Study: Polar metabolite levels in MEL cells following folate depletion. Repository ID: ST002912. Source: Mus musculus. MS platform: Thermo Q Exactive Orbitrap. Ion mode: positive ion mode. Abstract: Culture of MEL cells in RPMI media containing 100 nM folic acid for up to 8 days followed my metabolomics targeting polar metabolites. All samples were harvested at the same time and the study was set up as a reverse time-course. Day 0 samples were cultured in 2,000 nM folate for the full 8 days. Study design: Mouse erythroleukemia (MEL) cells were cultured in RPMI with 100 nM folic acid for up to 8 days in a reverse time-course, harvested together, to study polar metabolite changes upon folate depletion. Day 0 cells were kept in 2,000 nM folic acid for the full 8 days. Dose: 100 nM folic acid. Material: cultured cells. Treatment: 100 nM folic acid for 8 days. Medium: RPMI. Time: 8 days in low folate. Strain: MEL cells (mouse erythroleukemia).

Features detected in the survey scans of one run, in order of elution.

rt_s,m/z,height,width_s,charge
99,86.727,4.7e5,7,-
99,81.504,4.6e5,24,-
99,90.066,4.6e5,7,-
99,876.558,4.2e5,10,-
99,84.061,4.0e5,16,-
99,738.540,4.0e5,13,-
99,87.509,3.9e5,26,-
99,82.731,3.8e5,6,-
99,685.203,3.8e5,6,-
99,89.840,3.5e5,9,-
99,81.616,3.1e5,10,-
99,538.163,3.1e5,7,1
99,89.616,3.0e5,7,-
99,87.174,3.0e5,10,-
99,82.279,2.9e5,6,-
99,526.430,2.7e5,4,-
99,89.728,2.6e5,9,-
99,81.729,2.2e5,6,-
99,82.730,2.2e5,9,-
99,536.502,1.6e5,4,-
100,862.628,6.6e5,13,1
100,184.073,6.5e5,21,-
100,820.582,6.4e5,11,-
100,676.489,5.7e5,13,-
100,81.618,5.5e5,7,-
100,79.841,4.8e5,9,-
100,737.578,4.6e5,6,-
100,758.220,4.4e5,6,-
100,83.067,4.2e5,6,-
100,728.555,3.3e5,14,-
100,87.622,2.9e5,7,-
100,700.527,2.8e5,7,-
100,83.062,2.8e5,7,-
100,75.388,2.5e5,9,-
100,429.372,2.3e5,7,1
100,79.837,2.0e5,10,-
100,424.363,2.0e5,16,-
100,452.337,1.8e5,4,-
100,415.322,1.5e5,3,-
102,702.540,6.0e5,27,1
102,124.087,4.0e5,7,-
102,538.519,2.9e5,14,-
102,389.112,2.8e5,9,1
102,84.059,2.0e5,9,-
102,336.325,1.7e5,4,-
102,510.434,1.5e5,4,-
102,541.451,1.4e5,4,-
102,297.058,1.3e5,4,-
103,434.383,6.6e5,13,-
103,790.621,6.4e5,23,-
103,722.595,5.4e5,24,-
103,749.617,4.9e5,30,-
103,676.453,2.9e5,9,-
103,458.347,2.4e5,9,-
103,419.373,2.3e5,7,-
103,532.384,1.9e5,23,-
103,214.180,1.9e5,6,-
103,406.352,1.7e5,11,-
103,397.379,1.3e5,4,-
104,462.415,7.0e5,11,-
104,650.438,5.5e5,13,-
104,703.510,3.8e5,11,-
104,464.431,3.5e5,18,1
104,488.358,3.3e5,18,-
104,776.641,2.7e5,23,-
104,512.415,2.6e5,11,-
104,468.389,2.5e5,10,1
104,85.846,2.4e5,10,-
104,414.321,2.4e5,11,-
104,482.405,2.2e5,13,-
104,361.235,1.8e5,4,-
104,417.357,1.7e5,9,-
104,363.289,1.3e5,14,-
104,297.082,1.2e5,7,-
104,363.310,1.2e5,11,-
104,329.153,1.2e5,4,-
104,434.312,1.2e5,10,-
105,437.402,4.6e5,11,-
105,391.073,4.5e5,7,-
105,335.010,4.3e5,6,-
105,409.280,2.1e5,13,1
105,546.399,1.5e5,9,1
106,84.731,4.7e5,6,-
106,392.254,4.5e5,10,-
106,78.279,4.2e5,6,-
106,776.607,3.1e5,11,-
106,532.304,2.7e5,10,1
106,331.002,2.6e5,11,-
106,92.509,2.5e5,7,-
106,556.302,2.5e5,9,-
106,394.352,2.4e5,16,-
106,432.251,2.3e5,10,-
106,435.387,2.2e5,7,-
106,885.546,2.1e5,7,-
106,554.287,2.0e5,13,-
106,843.665,2.0e5,6,-
106,344.316,1.8e5,4,-
106,269.210,1.6e5,4,-
106,506.287,1.6e5,10,-
106,352.320,1.3e5,22,-
